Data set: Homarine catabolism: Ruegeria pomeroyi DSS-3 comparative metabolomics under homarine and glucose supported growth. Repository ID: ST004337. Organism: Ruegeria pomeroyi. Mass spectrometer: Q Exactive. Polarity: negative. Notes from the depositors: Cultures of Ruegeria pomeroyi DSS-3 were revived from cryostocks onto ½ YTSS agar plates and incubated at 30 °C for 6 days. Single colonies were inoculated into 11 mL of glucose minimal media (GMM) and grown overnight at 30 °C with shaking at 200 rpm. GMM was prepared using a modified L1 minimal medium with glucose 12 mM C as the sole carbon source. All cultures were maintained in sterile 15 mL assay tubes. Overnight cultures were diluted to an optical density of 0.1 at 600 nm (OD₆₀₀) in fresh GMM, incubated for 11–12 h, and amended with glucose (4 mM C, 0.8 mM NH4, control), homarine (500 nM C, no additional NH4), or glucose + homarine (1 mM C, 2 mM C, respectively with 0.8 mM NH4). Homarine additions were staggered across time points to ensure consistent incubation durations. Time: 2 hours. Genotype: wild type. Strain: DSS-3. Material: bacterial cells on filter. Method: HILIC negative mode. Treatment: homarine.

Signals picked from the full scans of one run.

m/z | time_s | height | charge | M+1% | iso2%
356.1498 | 669 | 3.8e4 | - | - | -
201.0188 | 670 | 6.0e4 | - | - | -
68.9945 | 670 | 5.4e4 | - | - | -
157.0114 | 670 | 5.3e4 | - | - | -
481.1651 | 671 | 1.3e5 | - | - | -
229.0439 | 671 | 5.0e4 | - | - | -
146.0580 | 672 | 1.3e5 | - | - | -
101.0708 | 672 | 7.8e4 | - | - | -
459.1702 | 672 | 7.2e4 | - | - | -
350.0441 | 672 | 7.0e4 | - | - | -
329.0872 | 672 | 6.4e4 | - | - | -
239.1400 | 672 | 5.4e4 | - | - | -
135.0553 | 672 | 4.1e4 | - | - | -
129.0376 | 672 | 4.0e4 | - | - | -
397.0044 | 673 | 2.1e5 | - | - | -
291.1311 | 673 | 1.7e5 | - | - | -
108.9951 | 673 | 3.9e4 | - | - | -
73.0283 | 674 | 1.4e5 | - | - | -
122.0348 | 674 | 1.2e5 | - | - | -
100.9449 | 674 | 1.1e5 | - | - | -
226.8408 | 674 | 5.7e4 | - | - | -
170.9961 | 674 | 4.6e4 | - | - | -
61.0262 | 674 | 4.5e4 | - | - | -
84.0442 | 674 | 4.4e4 | - | - | -
103.0388 | 674 | 4.0e4 | - | - | -
146.0238 | 674 | 3.8e4 | - | - | -
111.0552 | 675 | 1.1e5 | - | - | -
519.0917 | 675 | 9.5e4 | - | - | -
125.0345 | 675 | 9.5e4 | - | - | -
115.0057 | 675 | 5.6e4 | - | - | -
429.0180 | 675 | 5.1e4 | - | - | -
346.0558 | 676 | 1.6e5 | - | - | -
335.0951 | 676 | 1.1e5 | - | - | -
214.0803 | 677 | 1.2e5 | - | - | -
131.0452 | 677 | 7.2e4 | - | - | -
185.0411 | 677 | 5.6e4 | - | - | -
341.0091 | 678 | 7.1e4 | - | - | -
168.0146 | 678 | 5.3e4 | - | - | -
417.1918 | 678 | 5.1e4 | - | - | -
105.9348 | 678 | 4.8e4 | - | - | -
352.0445 | 678 | 1.8e5 | - | - | -
273.0083 | 678 | 5.7e4 | - | - | -
125.8990 | 678 | 4.3e4 | - | - | -
90.0085 | 679 | 5.2e4 | - | - | -
473.2826 | 679 | 4.3e4 | - | - | -
123.8610 | 679 | 3.1e4 | - | - | -
662.1023 | 680 | 1.8e5 | 1 | 35 | -
373.0229 | 680 | 7.4e4 | - | - | -
144.0557 | 680 | 6.7e4 | - | - | -
171.1382 | 680 | 6.1e4 | - | - | -
216.0886 | 680 | 5.1e4 | - | - | -
164.0457 | 680 | 4.7e4 | - | - | -
202.0728 | 680 | 4.6e4 | - | - | -
119.0239 | 680 | 4.5e4 | - | - | -
67.0289 | 680 | 4.4e4 | - | - | -
150.0299 | 680 | 4.3e4 | - | - | -
152.0457 | 680 | 4.2e4 | - | - | -
165.0772 | 680 | 3.9e4 | - | - | -
219.1751 | 680 | 3.5e4 | - | - | -
313.9311 | 681 | 6.0e4 | - | - | -
134.9595 | 681 | 5.3e4 | - | - | -
176.0253 | 681 | 4.0e4 | - | - | -
292.8917 | 682 | 1.1e5 | - | - | -
310.9020 | 683 | 2.2e5 | - | - | -
78.9657 | 683 | 1.0e5 | - | - | -
194.9393 | 683 | 1.0e5 | - | - | -
162.9592 | 683 | 5.8e4 | - | - | -
234.9213 | 683 | 5.3e4 | - | - | -
122.9664 | 683 | 4.0e4 | - | - | -
293.8913 | 683 | 3.2e4 | - | - | -
174.9540 | 684 | 2.9e5 | - | - | -
155.9461 | 684 | 1.4e5 | - | - | -
286.9120 | 684 | 5.6e4 | - | - | -
123.0188 | 684 | 3.3e4 | - | - | -
233.9240 | 685 | 7.0e4 | - | - | -
129.0294 | 685 | 4.3e4 | - | - | -
110.9841 | 685 | 4.0e4 | - | - | -
172.0621 | 686 | 6.9e4 | - | - | -
173.0823 | 686 | 6.5e4 | - | - | -
226.0181 | 686 | 5.9e4 | - | - | -
210.9312 | 686 | 4.9e4 | - | - | -
61.0268 | 686 | 4.3e4 | - | - | -
341.1091 | 686 | 3.8e4 | - | - | -
208.0199 | 687 | 9.7e4 | - | - | -
215.0677 | 687 | 4.1e4 | - | - | -
77.9684 | 688 | 1.1e5 | - | - | -
341.9932 | 688 | 7.2e4 | - | - | -
397.9884 | 689 | 2.7e5 | 1 | 20 | -
112.0392 | 689 | 5.5e4 | - | - | -
132.0291 | 689 | 3.4e4 | - | - | -
96.9836 | 690 | 1.3e5 | - | - | -
61.0359 | 692 | 1.0e5 | - | - | -
506.0995 | 693 | 9.7e4 | - | - | -
61.0162 | 693 | 6.8e4 | - | - | -
128.0091 | 693 | 4.7e4 | - | - | -
129.0546 | 693 | 5.9e4 | - | - | -
248.9732 | 696 | 1.1e5 | - | - | -
63.9995 | 696 | 1.1e5 | - | - | -
92.0242 | 697 | 2.6e5 | - | - | -
98.0236 | 697 | 1.7e5 | - | - | -
214.0805 | 697 | 1.6e5 | - | - | -
337.0510 | 697 | 1.3e5 | - | - | -
149.0458 | 697 | 7.3e4 | - | - | -
73.0283 | 698 | 1.4e5 | - | - | -
61.0166 | 699 | 1.8e5 | - | - | -
65.9973 | 699 | 1.6e5 | - | - | -
61.9981 | 699 | 1.4e5 | - | - | -
137.0347 | 699 | 1.0e5 | - | - | -
226.8420 | 699 | 8.4e4 | - | - | -
121.0397 | 699 | 8.3e4 | - | - | -
146.5032 | 699 | 6.9e4 | - | - | -
115.0753 | 700 | 1.7e5 | - | - | -
487.3631 | 700 | 7.2e4 | - | - | -
96.9686 | 701 | 2.6e5 | - | - | -
186.0252 | 701 | 2.3e5 | - | - | -
91.0209 | 701 | 1.9e5 | - | - | -
331.0553 | 701 | 1.9e5 | - | - | -
181.0135 | 701 | 1.7e5 | - | - | -
184.0012 | 701 | 1.1e5 | - | - | -
145.5889 | 701 | 9.4e4 | - | - | -
202.0728 | 701 | 7.4e4 | - | - | -
61.0360 | 701 | 2.0e5 | - | - | -
129.0183 | 701 | 1.7e5 | - | - | -
331.0455 | 701 | 1.1e5 | - | - | -
202.0030 | 701 | 1.1e5 | - | - | -
484.1178 | 701 | 1.0e5 | - | - | -
100.0392 | 701 | 1.0e5 | - | - | -
359.0450 | 703 | 1.2e5 | - | - | -
104.0341 | 703 | 1.2e5 | - | - | -
141.0005 | 703 | 7.4e4 | - | - | -
123.9087 | 703 | 6.6e4 | - | - | -
93.0334 | 703 | 2.7e5 | - | - | -
159.0667 | 703 | 1.9e5 | - | - | -
226.8392 | 703 | 1.0e5 | - | - | -
61.0367 | 703 | 8.8e4 | - | - | -
61.1155 | 704 | 2.6e5 | - | - | -
61.0026 | 704 | 1.9e5 | - | - | -
132.8669 | 704 | 1.6e5 | - | - | -
205.1594 | 704 | 1.5e5 | - | - | -
296.0381 | 704 | 1.2e5 | - | - | -
210.0590 | 704 | 8.4e4 | - | - | -
72.0079 | 704 | 8.3e4 | - | - | -
199.1699 | 704 | 6.4e4 | - | - | -
85.0283 | 705 | 1.2e5 | - | - | -
123.9010 | 705 | 1.2e5 | - | - | -
499.1991 | 706 | 1.8e5 | - | - | -
117.0910 | 707 | 9.6e4 | - | - | -
61.0157 | 707 | 8.6e4 | - | - | -
217.0827 | 707 | 7.7e4 | - | - | -
120.0556 | 708 | 2.8e5 | - | - | -
65.0133 | 708 | 2.7e5 | - | - | -
68.0130 | 708 | 2.6e5 | - | - | -
134.0350 | 708 | 2.5e5 | - | - | -
130.0400 | 708 | 2.3e5 | - | - | -
121.0508 | 708 | 2.2e5 | - | - | -
131.0355 | 708 | 2.2e5 | - | - | -
163.0617 | 708 | 2.2e5 | - | - | -
136.0507 | 708 | 2.2e5 | - | - | -
157.0511 | 708 | 2.2e5 | - | - | -
105.0446 | 708 | 2.1e5 | - | - | -
171.0669 | 708 | 2.1e5 | - | - | -
82.0399 | 708 | 1.7e5 | - | - | -
65.9973 | 708 | 1.6e5 | - | - | -
66.0086 | 708 | 1.5e5 | - | - | -
147.0667 | 708 | 1.4e5 | - | - | -
107.0239 | 708 | 1.3e5 | - | - | -
175.0618 | 708 | 1.3e5 | - | - | -
149.0460 | 708 | 1.2e5 | - | - | -
99.0188 | 708 | 1.2e5 | - | - | -
177.0774 | 708 | 1.1e5 | - | - | -
162.0665 | 708 | 1.1e5 | - | - | -
189.0775 | 708 | 1.1e5 | - | - | -
108.0192 | 708 | 1.0e5 | - | - | -
114.0185 | 708 | 9.8e4 | - | - | -
93.0082 | 708 | 9.3e4 | - | - | -
121.0397 | 708 | 8.3e4 | - | - | -
198.0780 | 708 | 7.5e4 | - | - | -
200.0936 | 708 | 5.9e4 | - | - | -
135.0553 | 708 | 5.8e4 | - | - | -
150.0664 | 709 | 1.7e5 | - | - | -
133.0509 | 709 | 1.6e5 | - | - | -
161.0451 | 709 | 8.3e4 | - | - | -
201.0776 | 709 | 5.8e4 | - | - | -
84.0191 | 709 | 5.0e4 | - | - | -
691.2165 | 709 | 4.9e4 | - | - | -
134.0713 | 709 | 4.1e4 | - | - | -
145.0610 | 710 | 9.2e4 | - | - | -
208.0200 | 710 | 7.4e4 | - | - | -
108.0556 | 710 | 5.0e4 | - | - | -
61.0272 | 710 | 4.9e4 | - | - | -
61.0045 | 711 | 6.5e4 | - | - | -
416.1450 | 712 | 2.2e5 | - | - | -
522.1849 | 712 | 9.6e4 | - | - | -
355.1536 | 712 | 7.9e4 | - | - | -
351.1424 | 712 | 5.4e4 | - | - | -
375.1191 | 712 | 4.3e4 | - | - | -
139.0503 | 712 | 3.3e4 | - | - | -
389.1260 | 713 | 1.1e5 | - | - | -
399.1546 | 713 | 9.8e4 | - | - | -
115.0389 | 714 | 2.9e5 | - | - | -
375.1311 | 714 | 1.8e5 | - | - | -
123.9111 | 714 | 3.1e4 | - | - | -
121.0509 | 715 | 2.0e5 | - | - | -
186.0779 | 715 | 1.7e5 | - | - | -
187.0619 | 715 | 9.0e4 | - | - | -
184.0621 | 715 | 5.9e4 | - | - | -
116.0342 | 715 | 5.7e4 | - | - | -
135.0666 | 715 | 4.1e4 | - | - | -
383.9878 | 715 | 3.2e4 | - | - | -
61.0361 | 716 | 8.3e4 | - | - | -
310.9022 | 717 | 2.0e5 | - | - | -
486.1869 | 717 | 7.3e4 | - | - | -
84.9895 | 717 | 4.3e4 | - | - | -
286.9121 | 717 | 4.2e4 | - | - | -
235.9534 | 718 | 9.7e4 | - | - | -
75.9934 | 718 | 4.6e4 | - | - | -
61.0148 | 720 | 6.2e4 | - | - | -
78.9578 | 720 | 5.0e4 | - | - | -
71.0126 | 720 | 4.6e4 | - | - | -
98.0599 | 720 | 9.1e4 | - | - | -
88.0392 | 722 | 2.6e5 | - | - | -
239.1400 | 722 | 5.2e4 | - | - | -
112.0392 | 722 | 3.8e4 | - | - | -
208.9342 | 723 | 9.3e4 | - | - | -
305.9955 | 723 | 5.0e4 | - | - | -
97.0283 | 723 | 4.7e4 | - | - | -
214.0813 | 724 | 1.3e5 | - | - | -
154.0113 | 724 | 1.2e5 | - | - | -
313.9311 | 724 | 6.2e4 | - | - | -
103.0388 | 724 | 5.7e4 | - | - | -
300.0491 | 724 | 5.7e4 | - | - | -
289.0052 | 724 | 5.3e4 | - | - | -
383.9727 | 724 | 4.2e4 | - | - | -
78.9657 | 725 | 1.0e5 | - | - | -
194.0042 | 725 | 4.9e4 | - | - | -
158.0464 | 725 | 3.8e4 | - | - | -
103.9978 | 725 | 3.2e4 | - | - | -
174.9540 | 725 | 2.8e5 | - | - | -
174.9613 | 725 | 8.4e4 | - | - | -
78.9177 | 725 | 4.9e4 | - | - | -
82.0479 | 725 | 4.6e4 | - | - | -
94.0286 | 727 | 4.3e4 | - | - | -
164.0821 | 727 | 3.7e4 | - | - | -
172.0621 | 728 | 7.3e4 | - | - | -
111.0189 | 728 | 6.7e4 | - | - | -
152.0456 | 728 | 6.2e4 | - | - | -
127.0503 | 728 | 6.1e4 | - | - | -
161.0825 | 728 | 5.9e4 | - | - | -
110.0429 | 728 | 5.7e4 | - | - | -
101.0345 | 728 | 5.1e4 | - | - | -
184.0622 | 728 | 4.6e4 | - | - | -
150.0299 | 728 | 4.3e4 | - | - | -
125.8989 | 728 | 3.9e4 | - | - | -
211.0009 | 729 | 6.9e4 | - | - | -
130.0499 | 729 | 4.5e4 | - | - | -
76.9868 | 729 | 3.5e4 | - | - | -
235.1212 | 730 | 6.3e4 | - | - | -
233.9240 | 731 | 8.6e4 | - | - | -
131.0816 | 731 | 5.1e4 | - | - | -
114.9006 | 731 | 4.5e4 | - | - | -
157.0113 | 731 | 4.2e4 | - | - | -
227.2013 | 731 | 3.3e4 | - | - | -
211.2771 | 731 | 3.1e4 | - | - | -
61.0037 | 732 | 4.2e4 | - | - | -
171.0057 | 733 | 8.7e4 | - | - | -
174.0876 | 733 | 5.5e4 | - | - | -
61.0266 | 733 | 5.3e4 | - | - | -
341.1090 | 733 | 4.7e4 | - | - | -
293.8913 | 733 | 3.5e4 | - | - | -
370.8690 | 733 | 3.5e4 | - | - | -
155.9461 | 734 | 1.6e5 | - | - | -
73.0283 | 734 | 1.4e5 | - | - | -
156.9542 | 734 | 3.5e4 | - | - | -
292.8916 | 735 | 1.2e5 | - | - | -
134.9596 | 735 | 6.1e4 | - | - | -
296.0866 | 735 | 5.3e4 | - | - | -
148.0508 | 736 | 2.4e5 | - | - | -
123.0553 | 736 | 2.1e5 | - | - | -
118.0399 | 736 | 1.8e5 | - | - | -
122.0349 | 736 | 1.7e5 | - | - | -
110.0348 | 736 | 1.7e5 | - | - | -
66.0085 | 736 | 1.5e5 | - | - | -
95.0239 | 736 | 1.4e5 | - | - | -
144.0558 | 736 | 1.3e5 | - | - | -
138.0663 | 736 | 1.2e5 | - | - | -
125.0346 | 736 | 1.2e5 | - | - | -
149.0460 | 736 | 1.2e5 | - | - | -
108.0192 | 736 | 1.1e5 | - | - | -
96.0555 | 736 | 8.9e4 | - | - | -
113.0345 | 736 | 6.8e4 | - | - | -
134.0713 | 736 | 6.8e4 | - | - | -
119.0240 | 736 | 6.4e4 | - | - | -
234.9214 | 736 | 6.3e4 | - | - | -
160.0508 | 736 | 6.3e4 | - | - | -
202.0729 | 736 | 5.7e4 | - | - | -
98.0348 | 736 | 5.6e4 | - | - | -
165.0773 | 736 | 5.5e4 | - | - | -
210.0781 | 736 | 5.4e4 | - | - | -
67.0289 | 736 | 5.2e4 | - | - | -
84.0191 | 736 | 5.1e4 | - | - | -
185.0825 | 736 | 5.0e4 | - | - | -
300.9041 | 736 | 4.8e4 | - | - | -
99.0076 | 736 | 4.6e4 | - | - | -
139.0504 | 736 | 4.1e4 | - | - | -
158.0463 | 736 | 3.7e4 | - | - | -
191.0935 | 736 | 3.7e4 | - | - | -
312.8999 | 736 | 3.3e4 | - | - | -
150.0298 | 737 | 3.6e4 | - | - | -
77.0534 | 738 | 2.5e5 | - | - | -
69.0082 | 738 | 7.0e4 | - | - | -
87.0188 | 738 | 5.6e4 | - | - | -
74.9926 | 739 | 3.0e5 | - | - | -
194.9393 | 739 | 1.5e5 | - | - | -
120.0370 | 739 | 1.0e5 | - | - | -
129.0295 | 739 | 3.9e4 | - | - | -
61.0096 | 739 | 3.7e4 | - | - | -
252.9304 | 739 | 3.4e4 | - | - | -
102.0264 | 740 | 8.2e4 | - | - | -
61.0362 | 740 | 7.2e4 | - | - | -
204.9126 | 740 | 3.3e4 | - | - | -
187.0618 | 741 | 6.7e4 | - | - | -
134.9721 | 741 | 4.2e4 | - | - | -
82.9597 | 741 | 3.9e4 | - | - | -
71.0126 | 741 | 3.8e4 | - | - | -
219.1751 | 741 | 3.1e4 | - | - | -
234.9322 | 742 | 6.1e4 | - | - | -
103.0389 | 742 | 4.6e4 | - | - | -
177.0399 | 743 | 4.3e4 | - | - | -
170.0090 | 745 | 5.1e4 | - | - | -
61.0142 | 746 | 6.2e4 | - | - | -
61.0260 | 746 | 4.8e4 | - | - | -
115.0057 | 746 | 4.6e4 | - | - | -
136.9904 | 746 | 4.4e4 | - | - | -
129.0546 | 746 | 3.4e4 | - | - | -
167.9964 | 747 | 1.7e5 | - | - | -
192.9974 | 747 | 7.9e4 | - | - | -
212.9375 | 747 | 4.2e4 | - | - | -
166.9954 | 748 | 6.6e4 | - | - | -
233.0777 | 748 | 5.4e4 | - | - | -
103.9977 | 748 | 4.8e4 | - | - | -
138.0299 | 748 | 3.4e4 | - | - | -
163.0240 | 749 | 4.4e4 | - | - | -
113.0233 | 749 | 3.5e4 | - | - | -
84.9895 | 750 | 3.8e4 | - | - | -
195.0293 | 750 | 3.7e4 | - | - | -
116.9274 | 751 | 2.5e5 | - | - | -
194.9054 | 752 | 1.6e5 | - | - | -
116.0243 | 752 | 3.7e4 | - | - | -
246.9298 | 753 | 7.0e4 | - | - | -
66.0085 | 753 | 6.4e4 | - | - | -
275.1251 | 753 | 3.5e4 | - | - | -
146.0350 | 753 | 3.2e4 | - | - | -
252.9303 | 753 | 3.2e4 | - | - | -
123.0188 | 753 | 3.1e4 | - | - | -
108.0385 | 754 | 4.4e4 | - | - | -
134.9722 | 754 | 3.9e4 | - | - | -
160.0507 | 755 | 6.0e4 | - | - | -
161.0459 | 755 | 5.6e4 | - | - | -
119.0240 | 755 | 5.2e4 | - | - | -
78.9177 | 755 | 4.3e4 | - | - | -
108.0555 | 755 | 3.6e4 | - | - | -
214.0814 | 757 | 1.1e5 | - | - | -
96.0079 | 760 | 9.4e4 | - | - | -
375.1187 | 760 | 7.1e4 | - | - | -
399.1546 | 760 | 6.6e4 | - | - | -
90.0086 | 760 | 6.2e4 | - | - | -
239.1400 | 760 | 3.9e4 | - | - | -
61.0085 | 760 | 3.2e4 | - | - | -
416.1450 | 761 | 2.5e5 | - | - | -
415.1113 | 761 | 6.6e4 | - | - | -
134.0462 | 761 | 5.8e4 | - | - | -
110.0429 | 761 | 4.1e4 | - | - | -
166.0613 | 761 | 4.1e4 | - | - | -
127.0502 | 761 | 3.9e4 | - | - | -
351.1426 | 761 | 3.4e4 | - | - | -
161.0083 | 761 | 3.3e4 | - | - | -
389.1263 | 762 | 9.5e4 | - | - | -
61.0020 | 762 | 9.0e4 | - | - | -
355.1537 | 762 | 8.7e4 | - | - | -
103.0389 | 762 | 5.1e4 | - | - | -
61.0272 | 762 | 5.0e4 | - | - | -
415.1412 | 762 | 4.9e4 | - | - | -
397.1134 | 763 | 5.1e4 | - | - | -
459.1142 | 763 | 3.8e4 | - | - | -
375.1313 | 764 | 2.6e5 | - | - | -
481.0966 | 764 | 4.9e4 | - | - | -
82.9598 | 764 | 3.2e4 | - | - | -
65.0133 | 765 | 2.2e5 | - | - | -
107.0371 | 765 | 3.5e4 | - | - | -
116.0343 | 765 | 3.3e4 | - | - | -
185.0029 | 767 | 5.5e4 | - | - | -
129.0910 | 768 | 7.7e4 | - | - | -
103.0025 | 769 | 2.0e5 | - | - | -
214.0803 | 769 | 1.2e5 | - | - | -
175.0241 | 769 | 7.9e4 | - | - | -
283.6374 | 769 | 3.8e4 | - | - | -
426.0223 | 769 | 3.6e4 | - | - | -
300.9042 | 770 | 3.6e4 | - | - | -
163.0241 | 770 | 3.4e4 | - | - | -
116.9584 | 771 | 3.8e4 | - | - | -
